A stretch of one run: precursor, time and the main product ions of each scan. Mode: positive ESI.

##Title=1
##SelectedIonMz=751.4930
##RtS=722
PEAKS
  198.147 = 112
  233.168 = 112
  367.195 = 69
  371.036 = 67
  477.786 = 62
  560.241 = 47
  599.394 = 67
  636.908 = 84
  638.217 = 52
  651.909 = 65
  707.320 = 67
  722.476 = 50
  732.761 = 109
  751.494 = 1000

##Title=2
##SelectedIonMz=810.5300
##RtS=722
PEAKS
  232.123 = 36
  255.956 = 33
  284.948 = 21
  538.793 = 41
  553.056 = 30
  593.176 = 39
  652.297 = 51
  703.375 = 47
  722.169 = 21
  747.950 = 41
  763.475 = 36
  766.622 = 23
  808.654 = 24
  810.525 = 1000

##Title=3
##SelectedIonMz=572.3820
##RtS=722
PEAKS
  117.092 = 1000
  137.079 = 206
  140.068 = 206
  170.978 = 391
  175.130 = 217
  267.159 = 217
  331.167 = 369
  343.220 = 228
  385.175 = 217
  430.245 = 326
  463.416 = 381
  473.379 = 228
  503.308 = 228
  544.976 = 228

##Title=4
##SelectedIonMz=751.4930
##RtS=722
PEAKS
  211.244 = 32
  279.196 = 37
  398.324 = 29
  410.786 = 34
  412.793 = 75
  542.418 = 29
  593.938 = 43
  601.365 = 35
  687.441 = 86
  695.414 = 34
  714.923 = 41
  722.464 = 40
  749.845 = 43
  751.497 = 1000

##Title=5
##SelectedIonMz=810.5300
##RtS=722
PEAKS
  235.124 = 36
  379.863 = 25
  382.465 = 81
  384.174 = 25
  398.944 = 24
  426.230 = 37
  448.380 = 27
  542.438 = 45
  555.349 = 24
  689.766 = 70
  775.377 = 36
  792.390 = 35
  810.539 = 1000

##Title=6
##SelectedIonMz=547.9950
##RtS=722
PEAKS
  123.938 = 463
  140.063 = 463
  191.008 = 463
  195.067 = 561
  305.139 = 439
  334.216 = 585
  352.846 = 439
  372.162 = 1000
  434.714 = 609
  476.242 = 488
  507.038 = 488
  507.366 = 609
  525.274 = 488
  530.843 = 439

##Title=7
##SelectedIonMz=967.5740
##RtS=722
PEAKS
  453.000 = 12
  547.383 = 14
  579.022 = 13
  610.305 = 19
  651.279 = 13
  697.449 = 22
  709.349 = 12
  736.497 = 16
  748.738 = 19
  813.447 = 18
  843.139 = 13
  853.020 = 14
  859.735 = 12
  967.564 = 1000

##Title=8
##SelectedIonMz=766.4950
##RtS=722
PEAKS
  117.103 = 49
  200.971 = 20
  272.844 = 34
  357.231 = 28
  393.762 = 32
  423.115 = 22
  426.745 = 27
  428.104 = 19
  643.875 = 28
  645.377 = 21
  665.471 = 31
  716.166 = 21
  732.564 = 29
  766.505 = 1000

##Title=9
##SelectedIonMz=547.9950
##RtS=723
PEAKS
  90.065 = 312
  133.087 = 359
  150.103 = 375
  185.021 = 375
  205.046 = 438
  219.184 = 1000
  286.974 = 578
  293.171 = 328
  305.096 = 406
  306.227 = 359
  311.004 = 328
  354.331 = 406
  396.205 = 406
  421.287 = 328

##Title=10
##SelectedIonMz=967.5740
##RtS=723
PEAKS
  133.086 = 10
  147.109 = 13
  510.903 = 11
  527.150 = 13
  547.176 = 16
  619.973 = 12
  632.517 = 12
  725.100 = 28
  766.495 = 19
  850.535 = 10
  851.701 = 11
  915.207 = 11
  921.215 = 19
  967.567 = 1000

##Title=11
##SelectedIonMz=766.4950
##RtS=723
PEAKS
  384.817 = 46
  395.188 = 46
  419.235 = 44
  431.227 = 106
  510.004 = 60
  584.920 = 55
  650.428 = 102
  651.134 = 46
  673.399 = 49
  716.447 = 53
  722.409 = 49
  728.500 = 83
  738.473 = 65
  766.486 = 1000

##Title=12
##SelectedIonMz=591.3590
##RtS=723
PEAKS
  103.079 = 880
  117.087 = 480
  233.180 = 840
  274.861 = 420
  328.156 = 620
  394.278 = 480
  403.245 = 440
  433.058 = 620
  511.362 = 520
  538.019 = 480
  543.367 = 560
  556.395 = 480
  562.354 = 600
  569.387 = 1000

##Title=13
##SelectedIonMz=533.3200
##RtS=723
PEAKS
  100.080 = 539
  222.104 = 566
  251.130 = 658
  276.956 = 368
  285.850 = 382
  364.870 = 816
  373.110 = 329
  377.204 = 513
  408.269 = 487
  439.441 = 1000
  448.197 = 382
  449.172 = 395
  504.852 = 408
  507.226 = 750

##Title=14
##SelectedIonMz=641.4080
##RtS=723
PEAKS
  117.093 = 351
  191.119 = 351
  223.887 = 456
  231.048 = 368
  255.227 = 685
  277.202 = 351
  283.264 = 1000
  291.168 = 351
  311.289 = 386
  346.171 = 368
  465.366 = 456
  560.389 = 491
  583.253 = 439
  623.464 = 614

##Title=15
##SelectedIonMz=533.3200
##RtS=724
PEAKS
  136.964 = 272
  146.100 = 1000
  273.196 = 293
  303.105 = 706
  312.305 = 663
  358.129 = 239
  367.195 = 511
  381.290 = 261
  395.061 = 283
  439.161 = 239
  453.319 = 228
  487.314 = 228
  489.326 = 283
  517.431 = 239

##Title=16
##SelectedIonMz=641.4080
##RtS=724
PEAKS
  117.054 = 45
  130.096 = 47
  200.127 = 47
  255.226 = 133
  255.246 = 71
  283.258 = 125
  283.268 = 207
  284.267 = 96
  311.300 = 45
  385.203 = 54
  462.871 = 56
  573.701 = 60
  604.768 = 58
  641.413 = 1000

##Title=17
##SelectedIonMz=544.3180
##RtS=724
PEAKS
  95.090 = 279
  107.964 = 279
  211.027 = 353
  241.025 = 309
  260.943 = 324
  263.845 = 279
  372.298 = 309
  385.173 = 279
  405.136 = 647
  429.149 = 1000
  459.650 = 441
  463.203 = 309
  487.259 = 471
  516.414 = 353

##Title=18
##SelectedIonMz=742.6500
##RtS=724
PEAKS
  220.055 = 20
  227.201 = 18
  283.260 = 32
  283.271 = 22
  284.270 = 32
  299.749 = 18
  311.302 = 101
  312.319 = 36
  445.279 = 24
  541.471 = 23
  542.708 = 23
  543.352 = 23
  701.474 = 25
  742.658 = 1000

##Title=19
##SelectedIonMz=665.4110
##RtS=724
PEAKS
  257.249 = 476
  280.187 = 1000
  367.330 = 293
  387.241 = 500
  396.264 = 256
  409.187 = 415
  448.223 = 415
  469.354 = 520
  491.346 = 536
  500.170 = 293
  503.661 = 341
  519.341 = 402
  577.360 = 268
  583.213 = 256

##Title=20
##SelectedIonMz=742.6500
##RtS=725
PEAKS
  89.059 = 31
  161.118 = 21
  208.134 = 23
  227.202 = 46
  283.183 = 23
  283.257 = 35
  283.268 = 71
  311.301 = 77
  312.303 = 26
  549.248 = 30
  564.395 = 20
  620.867 = 23
  693.540 = 20
  742.649 = 1000

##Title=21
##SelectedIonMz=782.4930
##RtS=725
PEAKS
  199.099 = 674
  261.104 = 469
  305.126 = 408
  368.083 = 408
  474.395 = 408
  519.337 = 429
  524.413 = 592
  531.860 = 510
  562.287 = 429
  711.395 = 510
  722.579 = 1000
  755.477 = 633
  766.448 = 449
  775.005 = 837

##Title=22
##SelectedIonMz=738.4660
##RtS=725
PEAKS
  133.093 = 67
  155.097 = 17
  175.138 = 15
  199.103 = 46
  311.235 = 22
  419.142 = 15
  515.324 = 22
  583.106 = 22
  617.663 = 20
  622.450 = 17
  679.864 = 17
  680.343 = 15
  724.545 = 21
  738.473 = 1000

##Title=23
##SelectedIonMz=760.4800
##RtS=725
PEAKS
  89.059 = 24
  99.088 = 15
  102.062 = 14
  167.124 = 18
  283.262 = 20
  302.933 = 16
  413.952 = 19
  529.626 = 15
  555.136 = 16
  610.343 = 15
  647.180 = 19
  723.073 = 26
  737.467 = 16
  760.486 = 1000

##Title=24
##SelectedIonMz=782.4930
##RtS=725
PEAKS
  114.110 = 38
  189.116 = 31
  212.153 = 23
  405.279 = 26
  451.308 = 55
  616.435 = 26
  618.622 = 32
  640.996 = 23
  644.377 = 34
  677.439 = 24
  687.488 = 27
  699.938 = 63
  715.158 = 46
  782.501 = 1000

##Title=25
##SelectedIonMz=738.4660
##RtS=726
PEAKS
  175.136 = 12
  191.141 = 11
  195.111 = 21
  457.056 = 15
  492.006 = 12
  498.052 = 14
  523.327 = 44
  533.983 = 12
  548.388 = 12
  583.761 = 14
  612.988 = 13
  698.084 = 11
  722.344 = 12
  738.474 = 1000

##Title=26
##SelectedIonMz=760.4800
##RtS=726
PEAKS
  184.072 = 12
  225.139 = 15
  233.178 = 13
  325.228 = 11
  358.995 = 16
  515.322 = 12
  556.458 = 13
  583.890 = 13
  648.544 = 12
  663.126 = 14
  685.975 = 13
  716.840 = 23
  738.117 = 12
  760.488 = 1000

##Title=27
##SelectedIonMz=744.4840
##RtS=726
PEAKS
  108.085 = 488
  115.080 = 930
  283.266 = 1000
  291.225 = 512
  327.825 = 465
  361.212 = 465
  391.917 = 674
  432.836 = 976
  449.038 = 442
  475.045 = 465
  540.414 = 512
  705.132 = 488
  709.511 = 488
  723.637 = 465

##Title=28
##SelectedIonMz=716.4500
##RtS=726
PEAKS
  89.051 = 547
  117.090 = 415
  168.106 = 849
  213.122 = 623
  217.129 = 491
  470.217 = 453
  521.190 = 453
  536.494 = 453
  561.959 = 528
  573.458 = 547
  580.950 = 415
  603.353 = 660
  613.380 = 453
  679.467 = 1000

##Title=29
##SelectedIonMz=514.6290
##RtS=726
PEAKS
  81.071 = 253
  286.039 = 253
  319.142 = 241
  333.133 = 253
  356.052 = 229
  392.832 = 241
  395.164 = 229
  399.218 = 735
  434.949 = 1000
  454.354 = 241
  475.294 = 602

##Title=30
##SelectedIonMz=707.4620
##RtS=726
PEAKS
  116.088 = 1000
  210.184 = 579
  256.106 = 368
  381.666 = 526
  472.840 = 439
  506.338 = 754
  533.679 = 684
  608.280 = 474
  624.930 = 456
  625.968 = 561
  647.708 = 526
  657.569 = 421
  669.624 = 421
  684.630 = 982

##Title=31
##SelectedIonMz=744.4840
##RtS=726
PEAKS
  146.115 = 12
  175.138 = 26
  191.128 = 13
  340.765 = 14
  409.199 = 22
  448.988 = 14
  449.184 = 19
  484.369 = 16
  521.332 = 13
  652.245 = 21
  659.594 = 15
  696.955 = 12
  703.280 = 14
  744.492 = 1000

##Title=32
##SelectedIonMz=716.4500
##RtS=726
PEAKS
  133.094 = 370
  217.051 = 1000
  301.745 = 342
  312.039 = 397
  427.026 = 507
  433.159 = 603
  448.201 = 329
  449.207 = 329
  468.232 = 315
  513.770 = 315
  583.915 = 589
  596.714 = 329
  675.438 = 452
  707.395 = 931

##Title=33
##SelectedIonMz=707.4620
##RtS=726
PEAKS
  133.087 = 348
  147.045 = 290
  178.086 = 406
  279.158 = 551
  395.330 = 391
  413.174 = 275
  428.352 = 290
  434.233 = 362
  522.635 = 536
  555.360 = 290
  560.844 = 348
  631.346 = 290
  663.940 = 304
  679.471 = 1000

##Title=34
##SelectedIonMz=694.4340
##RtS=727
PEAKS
  100.080 = 946
  158.119 = 622
  173.109 = 595
  382.806 = 811
  383.153 = 622
  521.180 = 838
  567.020 = 1000
  575.674 = 730
  589.479 = 703
  596.524 = 622
  617.501 = 595
  642.889 = 676

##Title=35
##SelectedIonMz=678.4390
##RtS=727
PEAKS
  223.094 = 566
  331.228 = 1000
  359.225 = 547
  359.771 = 472
  383.320 = 566
  404.250 = 453
  413.282 = 585
  421.293 = 472
  438.762 = 453
  450.256 = 604
  573.651 = 566
  604.329 = 623
  649.917 = 491
  655.440 = 943

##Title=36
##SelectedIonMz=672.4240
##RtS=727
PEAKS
  171.126 = 349
  177.120 = 430
  247.125 = 265
  250.007 = 253
  287.163 = 723
  350.222 = 313
  448.202 = 337
  465.050 = 374
  476.748 = 313
  540.399 = 807
  590.400 = 277
  603.247 = 1000
  627.389 = 458
  662.114 = 410

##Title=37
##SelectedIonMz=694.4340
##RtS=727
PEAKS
  256.995 = 1000
  305.237 = 892
  458.070 = 946
  493.567 = 892
  611.323 = 973

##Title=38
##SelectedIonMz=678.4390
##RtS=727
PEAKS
  87.040 = 556
  211.017 = 667
  258.928 = 584
  292.940 = 584
  296.261 = 584
  323.290 = 556
  363.153 = 556
  438.263 = 556
  537.419 = 1000
  617.429 = 584
  649.919 = 806
  650.940 = 834
  660.139 = 834
  670.680 = 667

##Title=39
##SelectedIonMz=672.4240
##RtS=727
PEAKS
  117.089 = 6
  157.102 = 7
  175.136 = 6
  178.122 = 8
  214.137 = 5
  357.155 = 8
  373.246 = 6
  415.344 = 6
  416.089 = 7
  487.355 = 6
  583.893 = 11
  584.242 = 14
  584.890 = 8
  672.433 = 1000

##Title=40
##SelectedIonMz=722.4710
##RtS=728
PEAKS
  233.176 = 13
  266.174 = 11
  396.150 = 13
  404.095 = 17
  414.458 = 11
  448.216 = 12
  487.334 = 13
  511.363 = 11
  542.281 = 27
  645.169 = 11
  694.440 = 12
  694.956 = 14
  713.963 = 21
  722.479 = 1000

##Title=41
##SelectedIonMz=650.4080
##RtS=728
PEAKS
  87.045 = 530
  133.084 = 510
  133.093 = 1000
  199.131 = 942
  331.690 = 902
  375.164 = 549

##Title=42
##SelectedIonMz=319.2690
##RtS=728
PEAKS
  67.053 = 242
  67.058 = 347
  77.041 = 204
  79.057 = 219
  81.070 = 1000
  93.069 = 226
  95.084 = 886
  95.094 = 438
  109.099 = 662
  121.103 = 373
  123.119 = 379
  135.117 = 271
  201.054 = 196
  301.298 = 227

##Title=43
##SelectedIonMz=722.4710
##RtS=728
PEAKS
  318.029 = 11
  353.018 = 10
  374.917 = 9
  419.260 = 9
  432.275 = 11
  486.131 = 9
  571.544 = 26
  613.446 = 11
  645.443 = 25
  678.196 = 11
  686.807 = 10
  694.458 = 16
  714.732 = 10
  722.479 = 1000

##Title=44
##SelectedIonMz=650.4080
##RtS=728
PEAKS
  89.065 = 446
  133.085 = 1000
  133.095 = 696
  337.996 = 380
  418.288 = 326
  585.628 = 413
  611.289 = 359

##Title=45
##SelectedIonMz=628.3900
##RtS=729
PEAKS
  133.083 = 476
  178.118 = 310
  273.084 = 441
  324.725 = 1000
  356.082 = 643
  520.320 = 524
  529.473 = 298

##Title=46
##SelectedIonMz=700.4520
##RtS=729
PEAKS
  108.090 = 581
  133.082 = 628
  157.097 = 837
  161.121 = 489
  272.261 = 1000
  354.207 = 953
  397.171 = 744
  489.456 = 465
  510.745 = 489
  518.760 = 674
  545.315 = 465
  562.669 = 605
  650.776 = 558
  672.427 = 953

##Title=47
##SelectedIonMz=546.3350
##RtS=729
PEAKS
  123.940 = 294
  192.105 = 294
  217.076 = 353
  265.053 = 529
  294.313 = 324
  336.384 = 397
  383.320 = 294
  489.398 = 294
  505.194 = 515
  517.658 = 294
  528.417 = 368
  529.254 = 294
  536.203 = 1000
  540.296 = 309

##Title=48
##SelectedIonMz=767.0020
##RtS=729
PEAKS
  89.067 = 23
  227.199 = 21
  405.428 = 23
  503.135 = 30
  598.343 = 19
  601.943 = 20
  633.738 = 24
  672.447 = 29
  692.584 = 23
  702.498 = 23
  708.446 = 43
  711.284 = 22
  736.986 = 74
  767.001 = 1000

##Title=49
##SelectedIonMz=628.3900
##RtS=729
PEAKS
  133.088 = 693
  133.096 = 372
  177.112 = 314
  254.971 = 381
  289.213 = 1000
  349.144 = 353
  355.186 = 343
  366.182 = 314
  489.138 = 495

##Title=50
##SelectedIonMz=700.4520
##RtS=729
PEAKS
  163.116 = 575
  279.198 = 267
  373.668 = 200
  409.956 = 308
  469.112 = 208
  496.922 = 491
  541.332 = 441
  618.937 = 233
  645.849 = 208
  650.360 = 250
  672.435 = 708
  672.946 = 1000
  683.917 = 317
  687.931 = 217

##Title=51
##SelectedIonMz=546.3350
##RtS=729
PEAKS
  105.093 = 322
  222.150 = 437
  280.104 = 460
  319.161 = 402
  337.173 = 460
  369.062 = 322
  435.659 = 368
  444.406 = 356
  450.255 = 310
  452.153 = 299
  463.288 = 322
  500.366 = 402
  505.269 = 391
  519.660 = 1000

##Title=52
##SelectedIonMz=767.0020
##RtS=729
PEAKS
  408.057 = 19
  412.958 = 20
  512.194 = 21
  532.760 = 21
  591.492 = 51
  628.432 = 36
  650.912 = 25
  653.894 = 23
  710.916 = 31
  724.944 = 20
  749.259 = 28
  749.615 = 24
  759.826 = 22
  766.999 = 1000

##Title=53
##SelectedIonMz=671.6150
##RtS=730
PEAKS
  283.265 = 451
  284.265 = 1000
  285.265 = 373
  285.275 = 123
  286.273 = 201
  311.290 = 461
  311.300 = 418
  312.298 = 775
  312.312 = 370
  313.305 = 530
  459.289 = 185
  588.542 = 115
  632.018 = 203
  650.192 = 118

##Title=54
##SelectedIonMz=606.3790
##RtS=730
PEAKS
  119.049 = 1000
  179.127 = 826
  447.290 = 870

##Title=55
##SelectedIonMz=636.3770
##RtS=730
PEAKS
  89.060 = 378
  133.086 = 1000
  151.099 = 396
  176.141 = 604
  195.147 = 642
  252.166 = 623
  297.917 = 378
  336.224 = 378
  351.281 = 396
  356.384 = 925
  494.510 = 887
  537.298 = 566
  548.351 = 378
  607.386 = 378

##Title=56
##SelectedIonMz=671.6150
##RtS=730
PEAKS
  231.165 = 75
  283.260 = 577
  283.272 = 151
  284.260 = 425
  284.273 = 863
  285.270 = 503
  285.289 = 144
  311.297 = 286
  312.300 = 1000
  313.302 = 454
  313.319 = 75
  314.304 = 135
  468.255 = 86
  629.900 = 116

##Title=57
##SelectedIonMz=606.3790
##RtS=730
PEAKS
  605.797 = 5
  605.917 = 29
  606.396 = 1000
  606.445 = 7

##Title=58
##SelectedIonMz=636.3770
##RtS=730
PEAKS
  163.208 = 936
  175.034 = 387
  249.895 = 468
  313.315 = 662
  385.817 = 1000
  417.259 = 436
  465.242 = 452
  564.506 = 500
  573.412 = 500
  606.888 = 629
  606.908 = 871
  607.707 = 774
  608.378 = 629
  618.591 = 387

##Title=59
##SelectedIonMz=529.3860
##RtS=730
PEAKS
  112.116 = 392
  131.106 = 490
  132.055 = 451
  235.158 = 726
  245.084 = 549
  270.968 = 549
  278.024 = 471
  307.234 = 1000
  319.772 = 392
  321.239 = 588
  442.117 = 549
  455.251 = 686
  489.212 = 431
  502.309 = 392

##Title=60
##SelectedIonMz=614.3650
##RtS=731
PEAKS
  89.062 = 486
  133.087 = 1000
  134.096 = 280
  177.114 = 280
  219.121 = 255
  227.208 = 243
  303.090 = 292
  416.241 = 255
  489.315 = 365
  504.391 = 292
  521.345 = 401
  585.883 = 292
  591.880 = 292
  598.484 = 426

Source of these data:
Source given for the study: cover crops
Preparation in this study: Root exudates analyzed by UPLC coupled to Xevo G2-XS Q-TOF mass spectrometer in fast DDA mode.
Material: root exudate
Project: CoverCrop RootExudates LCMS/MS DDA
